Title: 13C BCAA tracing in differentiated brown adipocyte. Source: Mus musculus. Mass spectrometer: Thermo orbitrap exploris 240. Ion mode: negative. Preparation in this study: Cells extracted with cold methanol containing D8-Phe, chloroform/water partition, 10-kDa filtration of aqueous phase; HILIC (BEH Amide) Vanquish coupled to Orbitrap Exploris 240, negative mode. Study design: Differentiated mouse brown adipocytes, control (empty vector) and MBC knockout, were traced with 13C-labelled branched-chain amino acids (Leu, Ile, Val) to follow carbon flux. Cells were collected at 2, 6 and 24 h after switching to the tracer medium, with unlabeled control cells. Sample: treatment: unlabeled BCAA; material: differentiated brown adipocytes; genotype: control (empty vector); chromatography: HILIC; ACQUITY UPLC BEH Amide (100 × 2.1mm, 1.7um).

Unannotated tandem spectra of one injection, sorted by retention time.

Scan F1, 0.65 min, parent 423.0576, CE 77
strong (>30%): 345.0102
medium (5-30%): 266.9640
weak (<5%): 61.9883 93.0346 152.9682 210.9554 328.9795 346.0112

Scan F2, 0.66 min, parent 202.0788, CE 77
strong (>30%): 123.0452
medium (5-30%): 79.9574 121.0295 172.9913
weak (<5%): 59.8949 80.9653 93.0347 95.0501 96.9602 117.9288 124.0488 175.9397

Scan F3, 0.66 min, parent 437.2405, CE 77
strong (>30%): 61.9884

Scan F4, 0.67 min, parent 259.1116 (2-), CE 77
strong (>30%): 96.9601 259.1116
medium (5-30%): 79.9574 421.2628
weak (<5%): 95.9523 152.9864 216.0793 244.0739 422.2661

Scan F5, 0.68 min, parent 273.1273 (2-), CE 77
strong (>30%): 96.9601 273.1273
medium (5-30%): 79.9573 449.2939
weak (<5%): 95.9523 152.9860 450.2973

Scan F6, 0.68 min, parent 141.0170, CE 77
strong (>30%): 59.0138

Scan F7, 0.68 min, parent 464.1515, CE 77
strong (>30%): 61.9883
weak (<5%): 59.0139 272.7611

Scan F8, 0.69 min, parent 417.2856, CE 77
strong (>30%): 59.0138
medium (5-30%): 61.9883
weak (<5%): 79.9576 146.9659

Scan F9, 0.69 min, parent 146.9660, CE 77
strong (>30%): 61.9884
weak (<5%): 45.9935 146.9660

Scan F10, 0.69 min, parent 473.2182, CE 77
strong (>30%): 59.0138

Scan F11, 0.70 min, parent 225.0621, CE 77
strong (>30%): 59.0139 208.9763
medium (5-30%): 59.9673 61.9884 74.9908 75.9623 76.9700 93.0012 151.9241 152.9682 165.0410
weak (<5%): 79.9574 96.9601 110.8705 116.9471 127.0765 149.0097 150.9893 153.9393 154.9479 181.1599 207.1395

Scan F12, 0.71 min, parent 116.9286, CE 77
strong (>30%): 99.9258 116.9286
weak (<5%): 59.0138 100.9260

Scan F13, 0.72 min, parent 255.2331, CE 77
strong (>30%): 255.2328
weak (<5%): 255.1971 255.2608 255.2679

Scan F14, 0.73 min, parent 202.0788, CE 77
strong (>30%): 47.7615 51.3132 59.0139 59.0935 60.9261 66.5149 80.4349 82.4957 93.4486 100.6722 109.7405 115.7149 146.8034 177.5941 198.9568

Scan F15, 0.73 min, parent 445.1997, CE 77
strong (>30%): 59.0138 61.9883 281.2485
medium (5-30%): 353.2112 355.1671 385.1777
weak (<5%): 78.9592 78.9749 79.9574 80.9653 87.0089 89.0244 91.0401 99.8655 101.0241 108.1265 115.9211 149.0011 153.9814 185.0769 186.8391 205.1601 225.9274 255.2322 320.1791 335.2014 360.2212

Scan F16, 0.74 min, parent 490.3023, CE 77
strong (>30%): 61.9883
weak (<5%): 59.0138

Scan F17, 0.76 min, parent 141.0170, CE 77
strong (>30%): 59.0139
weak (<5%): 141.0170

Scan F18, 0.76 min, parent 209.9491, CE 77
strong (>30%): 61.9884
medium (5-30%): 209.9491

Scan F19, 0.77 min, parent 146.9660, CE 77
strong (>30%): 61.9884
weak (<5%): 45.9934 146.9662

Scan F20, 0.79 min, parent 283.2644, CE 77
strong (>30%): 283.2643
weak (<5%): 61.9884

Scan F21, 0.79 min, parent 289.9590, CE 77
strong (>30%): 61.9883
medium (5-30%): 125.0244 204.9812
weak (<5%): 59.0139 79.9574 80.9652 119.9470 119.9762 121.9441 146.9661 160.9743

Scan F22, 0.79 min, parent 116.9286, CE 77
strong (>30%): 116.9286
medium (5-30%): 99.9258
weak (<5%): 59.0138 73.0297 100.9260

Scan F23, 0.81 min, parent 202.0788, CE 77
strong (>30%): 158.9774
medium (5-30%): 121.0298
weak (<5%): 59.0140 109.0643 117.9288 129.0560

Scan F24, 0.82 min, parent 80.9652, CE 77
strong (>30%): 80.9652
weak (<5%): 48.9392

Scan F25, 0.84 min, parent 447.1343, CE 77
strong (>30%): 62.9641 78.9591 80.9747 385.1784
medium (5-30%): 61.9884 149.0010 242.9832 355.1677
weak (<5%): 59.0138 119.9469 129.0560 146.9662 179.0120 205.1595 285.1259 385.1463 385.2023

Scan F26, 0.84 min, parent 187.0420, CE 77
strong (>30%): 115.0209 129.0558 187.0419
medium (5-30%): 42.9997 74.9620 137.9407
weak (<5%): 43.0382 59.0140 61.9884 71.0139 80.0648 86.9182 89.9489 101.0605 112.1311 113.0610 124.0924 125.0975 133.0655 154.9478

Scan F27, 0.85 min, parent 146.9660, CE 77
strong (>30%): 61.9884
weak (<5%): 45.9935 146.9661

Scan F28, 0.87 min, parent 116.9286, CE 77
strong (>30%): 99.9258 116.9287
weak (<5%): 59.0139 73.0295 100.9261

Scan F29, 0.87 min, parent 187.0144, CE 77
strong (>30%): 115.0209 129.0558
medium (5-30%): 42.9997 74.9619 137.9406
weak (<5%): 61.9885 71.0139 89.9490 101.0608 111.9374 113.0610 125.0973 141.1284 187.0145

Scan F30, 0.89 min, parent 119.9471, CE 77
strong (>30%): 61.9884 79.9574
weak (<5%): 45.9935 89.9655 119.9473
